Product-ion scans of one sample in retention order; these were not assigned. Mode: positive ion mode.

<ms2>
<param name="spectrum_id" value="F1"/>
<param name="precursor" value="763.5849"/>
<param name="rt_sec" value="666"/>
<x>124.999 184.074 185.076 186.078 759.571 760.574 761.576</x>
<rel>3 100 20 5 32 18 7</rel>
</ms2>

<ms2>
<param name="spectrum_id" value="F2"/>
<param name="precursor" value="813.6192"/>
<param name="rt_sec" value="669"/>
<x>125.000 146.983 184.073 185.077 186.073 758.566 809.591 810.591 811.587 813.625</x>
<rel>7 4 100 10 3 11 10 7 5 5</rel>
</ms2>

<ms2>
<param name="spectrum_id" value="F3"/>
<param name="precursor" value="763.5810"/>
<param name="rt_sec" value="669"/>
<x>124.999 184.074 185.077 186.078 759.574 760.577 761.582</x>
<rel>4 100 20 5 28 19 6</rel>
</ms2>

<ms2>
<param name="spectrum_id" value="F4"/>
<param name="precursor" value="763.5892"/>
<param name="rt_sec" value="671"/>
<x>125.000 184.074 185.077 186.077 759.574 760.577 761.579</x>
<rel>1 100 18 4 38 22 6</rel>
</ms2>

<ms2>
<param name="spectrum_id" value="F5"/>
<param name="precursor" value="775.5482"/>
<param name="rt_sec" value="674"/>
<x>117.087 146.982 149.098 175.134 184.073 185.076 215.147 233.176 244.170 263.248 273.185 291.213 302.204 331.232 465.231 575.499 597.486 721.474 722.477</x>
<rel>19 100 12 24 57 22 11 18 14 12 24 12 12 17 12 45 57 49 11</rel>
</ms2>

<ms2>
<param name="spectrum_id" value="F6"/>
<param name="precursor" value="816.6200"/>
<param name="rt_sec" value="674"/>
<x>184.073 185.077 186.077 242.282 638.400 758.563 759.570 812.624 813.621 814.617</x>
<rel>100 18 7 10 5 28 19 5 19 5</rel>
</ms2>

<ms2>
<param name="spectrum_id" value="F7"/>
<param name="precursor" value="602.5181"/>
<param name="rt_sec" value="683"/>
<x>599.497 602.517</x>
<rel>21 100</rel>
</ms2>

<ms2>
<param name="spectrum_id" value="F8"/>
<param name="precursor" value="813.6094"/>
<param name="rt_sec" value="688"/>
<x>124.998 146.981 184.073 185.076 212.104 242.280 264.269 291.223 758.568 759.564 793.668 809.586 810.578 813.615</x>
<rel>6 8 100 11 7 14 10 6 17 5 4 10 5 10</rel>
</ms2>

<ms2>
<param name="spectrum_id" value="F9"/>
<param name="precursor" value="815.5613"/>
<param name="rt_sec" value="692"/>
<x>117.091 175.129 184.073 242.283 243.283 271.243 447.288 758.568 759.574 812.615 813.097 813.615 815.565</x>
<rel>7 7 100 18 7 7 4 18 11 27 6 5 6</rel>
</ms2>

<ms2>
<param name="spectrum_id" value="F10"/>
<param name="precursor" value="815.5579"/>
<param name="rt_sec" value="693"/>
<x>125.000 175.131 176.134 184.073 185.076 186.117 242.283 758.572 759.575 794.676 812.617 813.075 813.624 815.555</x>
<rel>5 7 5 100 10 5 20 18 17 5 11 8 10 8</rel>
</ms2>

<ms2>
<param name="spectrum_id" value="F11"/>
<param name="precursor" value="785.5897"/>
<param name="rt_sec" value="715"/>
<x>124.999 146.981 166.061 184.073 185.076 200.123 203.126 229.140 236.237 258.165 264.269 341.193 417.245 465.229 602.581 764.631 765.628 781.556 782.557 783.028 783.560 785.587</x>
<rel>1 2 1 100 6 1 1 2 4 1 2 1 1 2 1 1 2 4 4 1 2 12</rel>
</ms2>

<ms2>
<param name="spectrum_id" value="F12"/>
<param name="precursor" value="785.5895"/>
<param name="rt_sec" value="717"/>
<x>124.999 146.983 184.073 185.076 186.078 203.131 229.141 233.179 236.236 252.273 264.264 282.276 287.191 587.501 602.593 781.555 782.557 783.030 783.551 785.590</x>
<rel>5 2 100 5 1 1 1 1 2 1 2 1 2 1 2 3 5 3 2 10</rel>
</ms2>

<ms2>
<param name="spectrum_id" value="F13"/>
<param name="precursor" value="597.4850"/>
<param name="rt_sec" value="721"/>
<x>280.306 281.312 297.277 298.265 298.291 313.278 317.237 580.560 581.561 594.584 597.485</x>
<rel>11 6 8 9 6 5 5 5 5 4 100</rel>
</ms2>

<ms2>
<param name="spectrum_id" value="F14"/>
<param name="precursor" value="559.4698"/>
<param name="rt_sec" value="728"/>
<x>277.217 302.280 515.323 557.454 559.467</x>
<rel>5 8 9 8 100</rel>
</ms2>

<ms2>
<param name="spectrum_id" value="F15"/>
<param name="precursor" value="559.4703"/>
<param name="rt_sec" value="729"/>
<x>469.316 559.469</x>
<rel>7 100</rel>
</ms2>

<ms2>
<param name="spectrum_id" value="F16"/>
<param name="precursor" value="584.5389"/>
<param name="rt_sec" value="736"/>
<x>247.240 263.230 265.251 282.276 283.262 302.286 303.289 308.292 433.268 547.506 582.515 584.541</x>
<rel>40 32 31 23 24 38 23 17 25 25 16 100</rel>
</ms2>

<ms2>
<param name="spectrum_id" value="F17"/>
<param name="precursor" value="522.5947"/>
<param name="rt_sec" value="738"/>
<x>270.277 270.307 271.313 522.593</x>
<rel>9 6 5 100</rel>
</ms2>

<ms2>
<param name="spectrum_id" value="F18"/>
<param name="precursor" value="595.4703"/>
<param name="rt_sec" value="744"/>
<x>109.100 123.115 147.116 149.131 245.240 263.236 283.264 293.242 297.276 298.294 299.258 313.273 315.228 577.517 595.469</x>
<rel>5 5 5 5 5 7 13 10 14 7 6 7 13 5 100</rel>
</ms2>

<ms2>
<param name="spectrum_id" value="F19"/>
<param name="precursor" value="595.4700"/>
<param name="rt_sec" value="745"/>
<x>135.117 149.130 151.147 247.245 263.241 264.239 283.260 284.272 295.266 297.278 298.284 299.257 310.313 315.233 464.440 595.471</x>
<rel>4 3 4 3 3 3 5 4 5 5 3 3 3 5 3 100</rel>
</ms2>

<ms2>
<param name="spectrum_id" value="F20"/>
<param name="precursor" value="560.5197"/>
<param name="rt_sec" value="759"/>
<x>121.099 149.132 161.133 171.141 207.173 245.229 247.242 263.236 264.243 265.246 281.252 283.266 527.470 545.488 558.520 560.521</x>
<rel>17 13 18 21 15 30 26 43 20 17 14 12 12 16 13 100</rel>
</ms2>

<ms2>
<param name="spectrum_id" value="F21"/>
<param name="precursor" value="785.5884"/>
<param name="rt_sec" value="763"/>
<x>115.071 124.086 124.998 146.983 184.073 185.078 186.079 622.618 781.552 782.567 783.569 785.591</x>
<rel>2 3 3 3 100 6 2 2 2 3 5 15</rel>
</ms2>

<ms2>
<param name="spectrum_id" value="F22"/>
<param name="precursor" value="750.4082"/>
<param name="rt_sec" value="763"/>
<x>585.481 693.555 695.335 709.379 710.383 711.380 712.379 747.479 748.601</x>
<rel>5 6 8 100 43 34 11 5 7</rel>
</ms2>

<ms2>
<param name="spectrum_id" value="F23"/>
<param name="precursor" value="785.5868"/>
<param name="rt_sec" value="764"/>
<x>104.108 125.000 184.073 185.075 186.085 229.138 469.326 622.619 781.559 781.634 782.570 783.571 783.635 785.590</x>
<rel>2 5 100 6 2 2 2 2 3 3 2 3 3 19</rel>
</ms2>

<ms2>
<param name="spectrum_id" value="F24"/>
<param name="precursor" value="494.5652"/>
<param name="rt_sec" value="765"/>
<x>270.318 494.566</x>
<rel>9 100</rel>
</ms2>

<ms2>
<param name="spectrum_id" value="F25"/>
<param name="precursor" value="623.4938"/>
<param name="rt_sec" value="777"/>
<x>315.227 620.532 621.367 621.485 623.493</x>
<rel>4 13 5 100 14</rel>
</ms2>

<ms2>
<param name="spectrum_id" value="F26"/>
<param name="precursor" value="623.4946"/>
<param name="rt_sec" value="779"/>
<x>175.129 317.237 439.209 587.495 620.481 620.533 621.365 621.486 623.492</x>
<rel>8 5 7 5 7 6 12 100 10</rel>
</ms2>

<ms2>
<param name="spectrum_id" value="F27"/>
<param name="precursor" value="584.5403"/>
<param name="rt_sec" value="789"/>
<x>109.109 302.286 584.539</x>
<rel>14 83 100</rel>
</ms2>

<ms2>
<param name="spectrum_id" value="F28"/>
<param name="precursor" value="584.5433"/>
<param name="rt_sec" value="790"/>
<x>294.282 302.283 584.542</x>
<rel>33 64 100</rel>
</ms2>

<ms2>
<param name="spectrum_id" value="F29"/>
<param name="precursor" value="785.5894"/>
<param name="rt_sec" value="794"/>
<x>125.001 146.981 184.073 185.077 186.080 242.279 643.544 781.544 782.554 785.593</x>
<rel>4 7 100 11 4 4 3 4 6 15</rel>
</ms2>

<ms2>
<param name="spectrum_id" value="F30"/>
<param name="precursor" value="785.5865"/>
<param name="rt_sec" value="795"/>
<x>125.000 184.073 185.076 186.077 577.523 643.528 781.550 782.546 783.574 785.584</x>
<rel>3 100 8 5 4 2 11 4 4 11</rel>
</ms2>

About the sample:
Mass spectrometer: maXis
Study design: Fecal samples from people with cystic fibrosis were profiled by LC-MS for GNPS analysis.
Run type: blank
Data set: CF Fecal study
